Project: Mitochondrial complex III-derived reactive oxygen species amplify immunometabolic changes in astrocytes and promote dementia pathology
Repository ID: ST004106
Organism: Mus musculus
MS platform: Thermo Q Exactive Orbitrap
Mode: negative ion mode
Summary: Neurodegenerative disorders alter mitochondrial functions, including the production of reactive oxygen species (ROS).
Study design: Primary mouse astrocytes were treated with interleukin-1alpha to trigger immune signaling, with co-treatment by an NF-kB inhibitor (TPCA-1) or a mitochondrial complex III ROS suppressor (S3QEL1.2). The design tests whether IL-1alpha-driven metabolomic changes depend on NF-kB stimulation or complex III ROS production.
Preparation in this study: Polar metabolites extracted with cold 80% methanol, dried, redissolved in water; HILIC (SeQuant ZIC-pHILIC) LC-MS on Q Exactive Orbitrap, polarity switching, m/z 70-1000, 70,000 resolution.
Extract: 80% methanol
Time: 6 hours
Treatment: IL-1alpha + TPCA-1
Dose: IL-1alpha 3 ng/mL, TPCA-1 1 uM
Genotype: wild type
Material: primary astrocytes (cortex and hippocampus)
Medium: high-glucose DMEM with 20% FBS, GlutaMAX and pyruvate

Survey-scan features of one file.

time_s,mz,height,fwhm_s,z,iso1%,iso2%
708,185.056,2.2e5,15,-,-,-
708,580.121,1.7e5,13,-,-,-
708,547.083,8.0e4,9,-,-,-
708,392.997,7.8e4,12,-,-,-
708,372.963,6.8e4,9,-,-,-
708,89.036,5.3e4,12,-,-,-
708,371.014,5.2e4,10,-,-,-
708,569.064,4.9e4,5,-,-,-
708,458.068,4.9e4,7,-,-,-
708,302.037,4.8e4,15,-,-,-
708,152.046,3.2e4,6,-,-,-
708,137.003,3.1e4,21,-,-,-
708,169.098,2.7e4,10,-,-,-
710,175.047,3.8e5,16,-,-,-
710,145.051,2.5e5,83,-,-,-
710,132.041,2.3e5,16,-,-,-
710,330.997,1.0e5,11,-,-,-
710,270.101,9.9e4,74,-,-,-
710,342.995,9.6e4,13,-,-,-
710,436.086,4.7e4,7,-,-,-
710,168.836,4.6e4,10,-,-,-
710,390.071,4.5e4,10,-,-,-
710,208.028,4.1e4,7,-,-,-
710,195.041,3.7e4,21,-,-,-
711,343.991,2.8e5,16,1,15,-
711,191.056,1.3e5,78,-,-,-
711,179.063,1.3e5,8,-,-,-
711,447.002,7.2e4,10,-,-,-
711,281.999,6.1e4,7,-,-,-
711,219.999,6.1e4,11,-,-,-
711,225.049,6.0e4,7,-,-,-
711,127.003,5.8e4,15,-,-,-
711,170.833,5.2e4,12,-,-,-
711,205.072,4.7e4,37,-,-,-
711,312.094,4.6e4,7,-,-,-
711,114.028,4.4e4,16,-,-,-
711,213.052,4.3e4,21,-,-,-
711,80.917,4.0e4,18,-,-,-
711,130.015,3.1e4,16,-,-,-
711,202.030,3.1e4,12,-,-,-
